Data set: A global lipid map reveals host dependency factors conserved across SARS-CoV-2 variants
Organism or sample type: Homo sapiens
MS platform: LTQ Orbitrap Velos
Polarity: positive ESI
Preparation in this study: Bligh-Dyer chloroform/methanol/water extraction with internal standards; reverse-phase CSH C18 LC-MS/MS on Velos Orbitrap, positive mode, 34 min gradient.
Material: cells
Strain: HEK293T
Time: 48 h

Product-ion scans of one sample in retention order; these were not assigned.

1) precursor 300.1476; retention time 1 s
strong (>30%): 283.1412 282.1738 268.3031
medium (5-30%): 269.2256 213.2321 281.1197 273.7611 232.2570 199.1521 254.1986 198.2096
weak (<5%): 99.9936

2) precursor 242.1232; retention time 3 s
strong (>30%): 224.2514 225.1513
medium (5-30%): 91.0879 214.0005

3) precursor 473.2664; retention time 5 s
strong (>30%): 455.1758 389.8929 353.3124 456.5071 417.4794 396.3253
medium (5-30%): 343.2951 325.2675 391.1662 413.4133 341.2011 344.0428 366.9232 419.3497

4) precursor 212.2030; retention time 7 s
strong (>30%): 152.1248 153.1293 180.2235 111.1400 177.9945
medium (5-30%): 124.1228 193.0170

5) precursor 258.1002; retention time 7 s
strong (>30%): 258.0971
weak (<5%): 119.8507 131.9762 101.9982 153.0522 143.8371

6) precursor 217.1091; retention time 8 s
strong (>30%): 173.1337 155.1283 199.2149
medium (5-30%): 130.1371 133.0927 129.0910 143.1365

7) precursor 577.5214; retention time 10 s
strong (>30%): 265.3029 313.3488
medium (5-30%): 560.6232 535.1112 546.8112 137.0820 503.9790 559.2842 311.3633 495.0066 517.1321 322.3229 317.7482 501.9313

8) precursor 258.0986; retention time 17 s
strong (>30%): 258.0969
weak (<5%): 180.0688 142.8941 181.1859 97.0591

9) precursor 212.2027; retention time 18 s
strong (>30%): 149.9672 152.9360 194.2043 112.9482
medium (5-30%): 142.0138 180.1942

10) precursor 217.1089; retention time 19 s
strong (>30%): 155.1999 173.1422 199.1594
medium (5-30%): 111.0866 87.0125 158.0596 200.1007
weak (<5%): 129.0571

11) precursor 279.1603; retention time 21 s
strong (>30%): 205.1596 261.2616 149.1232
medium (5-30%): 221.0655 195.1282 168.1359 215.2462
weak (<5%): 251.3157

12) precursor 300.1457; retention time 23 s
strong (>30%): 283.3112 268.2798
medium (5-30%): 257.2478 137.0923 265.1013 123.0630 182.1254 199.1252 156.9861 201.2559
weak (<5%): 109.1494

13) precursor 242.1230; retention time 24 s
strong (>30%): 225.2347 224.2117
medium (5-30%): 156.0703 142.0204 105.0921 184.0417 178.9854 153.1959 207.0035

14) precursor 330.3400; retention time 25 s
strong (>30%): 330.3377
weak (<5%): 186.0587 100.0032 323.9806 104.9930 279.0300 216.9094 277.0052 165.2082 312.1665 100.9114

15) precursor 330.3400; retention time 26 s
strong (>30%): 269.3283 272.1308 312.3535
medium (5-30%): 254.0634 238.2599 252.0929 255.1544 183.0182 248.1027 198.2426 271.1342 313.3354 175.9310 253.1032

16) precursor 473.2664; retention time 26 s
strong (>30%): 415.0957 437.7532 391.0049 392.0508
medium (5-30%): 455.1279 227.2772 363.8219 173.1812 447.1209 308.9566 327.3408 280.8936 194.0857 336.2924

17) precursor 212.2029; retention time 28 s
strong (>30%): 178.1722 180.1936 84.0401 194.1584 138.1850
medium (5-30%): 123.0507 152.2003 148.0969 141.1661

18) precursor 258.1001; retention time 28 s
strong (>30%): 258.0970
weak (<5%): 225.0047 213.0639 131.1122 98.0157 165.9996

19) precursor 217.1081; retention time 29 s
strong (>30%): 173.0558 155.0536 199.1209
medium (5-30%): 160.9370 143.0322 158.0845 121.1253
weak (<5%): 130.0796

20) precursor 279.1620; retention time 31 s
strong (>30%): 205.0530 149.0892
medium (5-30%): 261.2180 195.2356 219.1529 220.1095 221.0913 237.2447 223.1308 120.9180 159.0305

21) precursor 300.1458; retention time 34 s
strong (>30%): 282.2694 71.9929 283.1874 244.2998
medium (5-30%): 264.1091 106.1113 281.2611 121.1099 253.8118 265.2635 268.3200 215.1107 70.0588 111.0815

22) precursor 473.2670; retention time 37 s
strong (>30%): 455.4673 393.3859 456.3237 255.1326 313.3910 251.2817 454.3369
medium (5-30%): 415.2499 271.2657 167.1876 397.3786 293.1915 389.4351 373.2481

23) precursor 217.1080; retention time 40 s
strong (>30%): 173.1371 155.0513 199.1399
medium (5-30%): 147.1335 127.1323 110.9501
weak (<5%): 157.9261

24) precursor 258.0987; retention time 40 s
strong (>30%): 258.0970
weak (<5%): 146.9094 152.9637 232.9323 157.0648 229.2540 114.9608

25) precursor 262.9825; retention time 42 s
strong (>30%): 245.2805
medium (5-30%): 216.2156 105.0152 180.9980 235.7299 108.9486 218.7555

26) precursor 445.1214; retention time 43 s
strong (>30%): 429.1045
medium (5-30%): 362.9630 428.1467 341.0787 436.8827 427.0347 435.2699
weak (<5%): 399.0711 253.1191

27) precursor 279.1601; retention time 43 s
strong (>30%): 220.9711 108.1206 279.1589 103.0661 150.8552 225.8099

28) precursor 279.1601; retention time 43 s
strong (>30%): 205.1053 149.0173
medium (5-30%): 113.0778 225.1188 219.1994 223.2445 243.0457 204.1721 166.9563 195.0752 165.0286 111.0131 181.1872
weak (<5%): 67.0658

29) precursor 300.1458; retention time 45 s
strong (>30%): 282.3346 283.1781
medium (5-30%): 160.0359 198.9614 265.2597 269.3311 214.9452 210.2319 99.1145 124.1614 259.0772 112.1439
weak (<5%): 195.2234

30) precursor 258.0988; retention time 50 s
strong (>30%): 258.0969
weak (<5%): 138.1569 252.2012 100.0040 172.1436 91.0779 130.9919

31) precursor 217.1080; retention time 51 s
strong (>30%): 155.0640 173.1881 199.1373 157.9815
medium (5-30%): 142.9512 157.0936 133.1677 147.1594 125.0178 175.9508

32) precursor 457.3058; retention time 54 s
strong (>30%): 439.1875 399.3144 372.1878 383.1346 440.1742 431.0367 375.9088
medium (5-30%): 307.3113 352.3795 397.1102 271.0139 391.8465 287.0340 395.1833

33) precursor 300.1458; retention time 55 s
strong (>30%): 283.2875 268.2670 269.2971 214.9125 282.1887 111.1382
medium (5-30%): 243.3007 144.1622 211.1309 258.9448 152.9451 148.0932 140.0847 239.1099

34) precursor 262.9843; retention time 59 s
strong (>30%): 105.0969 153.1991
medium (5-30%): 244.3075 246.2701 109.0887 207.1434 161.1929

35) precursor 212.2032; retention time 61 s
strong (>30%): 194.1736 195.2417 179.2008 140.1319
medium (5-30%): 178.2050 153.1504

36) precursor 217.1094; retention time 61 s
strong (>30%): 217.1071
medium (5-30%): 155.0706 173.0812 111.0438
weak (<5%): 199.0964 129.0538 213.9464 98.9404

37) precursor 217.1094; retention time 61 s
strong (>30%): 155.0473 173.0954 199.0962
medium (5-30%): 175.0941 158.0787 111.0605 143.1297
weak (<5%): 125.1608 129.0354

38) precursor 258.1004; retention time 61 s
strong (>30%): 258.0970
weak (<5%): 207.1631 193.0725 105.9369 195.0438 105.0592

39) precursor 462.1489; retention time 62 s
strong (>30%): 445.2032
medium (5-30%): 443.6618 444.4589 419.0596

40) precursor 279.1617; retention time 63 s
strong (>30%): 205.1729 261.2375
medium (5-30%): 149.1022 262.3085 219.0511 237.2861 199.1716 243.1538 123.0477 165.1070 221.0857 137.1055 236.2492
weak (<5%): 218.1270

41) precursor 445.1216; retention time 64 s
strong (>30%): 429.2337
medium (5-30%): 363.0253 428.5028 340.9659 427.1702 426.3500

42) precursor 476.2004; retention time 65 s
strong (>30%): 459.2096 369.0203
medium (5-30%): 457.9919 295.0942 416.1418 221.1535 203.1722
weak (<5%): 216.1312 456.9166

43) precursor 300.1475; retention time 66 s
strong (>30%): 283.2986
medium (5-30%): 272.3416 242.0077 186.1200
weak (<5%): 225.1246

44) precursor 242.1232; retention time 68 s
strong (>30%): 224.1654 225.2870
medium (5-30%): 183.0810 59.9876 88.0854 182.1507

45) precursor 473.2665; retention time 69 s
strong (>30%): 391.2897 283.2422 404.9603 455.2473 445.3452 416.1816
medium (5-30%): 385.2183 211.1695 128.1644 390.1239 429.4554 461.2389 386.2697 355.8083

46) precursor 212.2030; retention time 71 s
strong (>30%): 153.1828 193.9783 152.1478 178.1974 127.0975 150.1808 140.1092 179.1609
medium (5-30%): 196.0083 141.1663 114.0549

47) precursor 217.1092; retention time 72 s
strong (>30%): 155.0584 199.2192 173.0919 158.0576
medium (5-30%): 189.0858 133.0748 172.0799
weak (<5%): 110.9983 147.1671

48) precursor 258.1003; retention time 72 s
strong (>30%): 258.0974
weak (<5%): 150.0202 173.0680 185.9531

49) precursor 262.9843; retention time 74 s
strong (>30%): 105.0938 245.2981 132.1193
medium (5-30%): 236.1633 135.1278 234.2421 145.0722 181.0685
weak (<5%): 203.1994 125.1556

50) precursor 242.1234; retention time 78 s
strong (>30%): 225.0434 224.2598
medium (5-30%): 184.0220 123.1398 223.0544 142.0189 200.9756
weak (<5%): 81.0854

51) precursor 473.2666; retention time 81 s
strong (>30%): 455.3724 385.4319 413.1850 341.1872 379.1615 329.2391 415.0929 387.9788
medium (5-30%): 223.2838 372.9788 197.2216 302.9321 369.2884 371.3952

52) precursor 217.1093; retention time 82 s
strong (>30%): 155.0181 199.1310 173.0837 111.0911
medium (5-30%): 175.1695 129.1681 159.1610 158.0336 200.1464 130.1427
weak (<5%): 147.1301

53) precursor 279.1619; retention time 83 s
strong (>30%): 220.9728 98.0307 149.0252 168.9517
medium (5-30%): 217.8405

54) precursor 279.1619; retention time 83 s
strong (>30%): 205.0238 149.0306
medium (5-30%): 243.2172 181.1282 220.9207 245.8877 167.0612 261.2182 135.1598 163.0633
weak (<5%): 165.1466

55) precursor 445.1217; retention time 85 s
strong (>30%): 429.1750
medium (5-30%): 362.9894 428.3762 341.1755 427.3249 436.8297 313.1762
weak (<5%): 303.0000

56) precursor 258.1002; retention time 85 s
strong (>30%): 258.0971
weak (<5%): 208.9387 245.7293 234.0296 243.8768 103.0131 175.1764

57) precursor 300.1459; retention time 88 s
strong (>30%): 282.3398 283.2083
medium (5-30%): 242.2761 125.0162 123.1092 215.9471 214.9753 180.2050 222.2342 273.2715

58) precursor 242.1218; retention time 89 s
strong (>30%): 225.2206 224.2686
medium (5-30%): 87.0829 139.0885 223.1221 66.9826 156.0957 159.9615 182.2158

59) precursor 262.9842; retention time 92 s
strong (>30%): 105.0379 217.1761 181.1107 245.2509 81.0423 135.1374
medium (5-30%): 205.0703 246.2097 137.0399 233.1912 244.2896 199.0685 221.0658 179.0777

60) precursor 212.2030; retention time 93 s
strong (>30%): 153.1610 195.1742 136.0408 194.1781 179.2331 118.0710 126.1122
medium (5-30%): 166.1554 140.9993 178.1684

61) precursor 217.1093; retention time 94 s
strong (>30%): 155.1482 173.1808
medium (5-30%): 158.0189 101.0400 119.1403 121.0971

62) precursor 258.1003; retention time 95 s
strong (>30%): 258.0970
weak (<5%): 116.0764 203.1498 205.8859 103.9746 231.2387 245.1495 93.0792

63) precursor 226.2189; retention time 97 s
strong (>30%): 167.2052 136.1019 86.0869
medium (5-30%): 150.1946 209.1394 166.1953 180.1211 88.0940 164.1393 152.1534 100.1081

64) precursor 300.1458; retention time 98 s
strong (>30%): 283.2684 271.3303 181.2249
medium (5-30%): 258.0872 243.1684 235.1010 207.1401 244.0761 264.2484 254.1938 265.1356 114.1523 227.2584 154.1034

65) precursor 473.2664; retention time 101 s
strong (>30%): 413.0959 207.2274 391.2041 396.7315 398.9993 329.3321 362.0480 336.9255
medium (5-30%): 361.3595 271.2192 357.2736 313.0052 427.8481 251.2137

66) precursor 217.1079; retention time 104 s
strong (>30%): 173.1449 199.1672 155.1795
medium (5-30%): 158.1797 130.1458 129.0786 187.1712 111.1330 95.0778 147.0788 176.1210

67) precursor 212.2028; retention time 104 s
strong (>30%): 179.0606 138.1670 136.1255
medium (5-30%): 152.1852 141.1193 122.0781
weak (<5%): 156.1724 171.0462

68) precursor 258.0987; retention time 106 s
strong (>30%): 258.0970
weak (<5%): 204.8834 128.9866 116.1308

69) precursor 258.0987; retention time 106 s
strong (>30%): 241.2910 240.3582
medium (5-30%): 173.0552 76.1756 141.2077 121.2419
weak (<5%): 81.1990

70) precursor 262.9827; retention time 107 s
strong (>30%): 104.9872 176.0854 244.2058 203.1552
medium (5-30%): 154.9687 245.1651 126.0696

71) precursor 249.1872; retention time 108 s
strong (>30%): 176.1999 161.1461
medium (5-30%): 133.1021 160.1272

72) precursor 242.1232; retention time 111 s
strong (>30%): 225.2026 224.2143
medium (5-30%): 98.0810 196.0741 142.1121 207.0399 184.0759 214.2274
weak (<5%): 102.1015

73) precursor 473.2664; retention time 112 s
strong (>30%): 464.4103 455.0942 415.1453 391.0874 359.1851 389.1903 447.1335 401.4871 454.2537 405.2781
medium (5-30%): 357.2014 388.0548 267.0658 265.1691

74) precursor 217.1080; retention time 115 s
strong (>30%): 155.1477 173.2008 199.1501
medium (5-30%): 157.2025 147.1534 176.1401 183.1881

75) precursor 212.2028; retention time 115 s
strong (>30%): 72.0897 73.9038 195.2194 153.1275 140.0948 169.1207
medium (5-30%): 141.0596 193.0988 150.0926 193.9976 168.1833 180.1738 144.0043 59.0086

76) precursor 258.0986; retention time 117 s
strong (>30%): 258.0971
weak (<5%): 149.9824 194.0054 135.1194 174.8296

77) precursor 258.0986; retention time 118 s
strong (>30%): 240.0509
medium (5-30%): 195.1170 240.8887
weak (<5%): 139.0189

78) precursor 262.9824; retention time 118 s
strong (>30%): 245.2397 105.0831 189.2285
medium (5-30%): 117.9847 210.1469 203.0263 244.1204 208.2571 205.0119 161.1584 111.1184

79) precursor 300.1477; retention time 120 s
strong (>30%): 282.1544 283.2446
medium (5-30%): 268.2523 273.2214 123.0236 199.0331 244.1754 102.0902
weak (<5%): 241.0250

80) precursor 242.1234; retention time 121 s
strong (>30%): 225.1994 224.2147
medium (5-30%): 164.1864 183.2010 214.2024 200.9441
weak (<5%): 80.9942

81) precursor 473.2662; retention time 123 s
strong (>30%): 415.1136 391.0249 456.0357 443.1427 315.7020 342.3284 339.6621
medium (5-30%): 326.2134 429.3833 315.0706 413.0204 389.2443 345.3112 455.0712

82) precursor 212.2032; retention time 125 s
strong (>30%): 136.1704 152.1863 142.1659
medium (5-30%): 166.1183 195.2248

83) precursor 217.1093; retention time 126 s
strong (>30%): 199.1702 155.0924 173.1407
medium (5-30%): 157.9417 176.0616 129.9816
weak (<5%): 169.1035 129.0770 156.8686

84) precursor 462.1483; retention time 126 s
strong (>30%): 445.2083
medium (5-30%): 444.5412 402.3425 446.2549 425.7852 406.3426 429.1903

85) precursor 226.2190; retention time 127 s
strong (>30%): 167.2163 85.9797 192.2085 137.1130 193.1321
medium (5-30%): 152.1424 166.1141 184.1600 136.1606 100.1064 154.1481
weak (<5%): 193.8779

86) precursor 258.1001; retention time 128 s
strong (>30%): 258.0970
weak (<5%): 90.9722 252.0734 203.0602 167.1552 108.8548 125.8461

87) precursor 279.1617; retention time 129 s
strong (>30%): 205.0464
medium (5-30%): 149.0730 101.1339 235.2144 261.2244 192.1773 221.1410 249.1306 251.1273 178.0108 168.9376 247.1419 222.2749 191.0865

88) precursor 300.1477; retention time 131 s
strong (>30%): 283.2987 282.1107
medium (5-30%): 268.1761 153.1103 198.1996 141.1268 149.1078 241.1325 172.1546 193.0787 269.3065 209.9355 229.2413
weak (<5%): 145.9882

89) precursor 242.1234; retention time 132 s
strong (>30%): 224.1579 225.2049
medium (5-30%): 207.1281 136.1143 99.1039 59.0735 128.1031 178.2301 198.1548 142.1031 154.2017

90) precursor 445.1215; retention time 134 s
strong (>30%): 429.0517 428.2585
medium (5-30%): 429.8015 427.2745 436.3102 426.3329 341.0264 414.0546 434.3728 311.2286 408.0562 399.2271 330.0512
weak (<5%): 436.9319

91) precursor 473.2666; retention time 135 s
strong (>30%): 455.2360 456.2864 413.1129 415.1957
medium (5-30%): 416.3557 441.3245 228.1165 446.9704 343.3748 175.0269 336.3486 314.2062 342.4213 423.2139
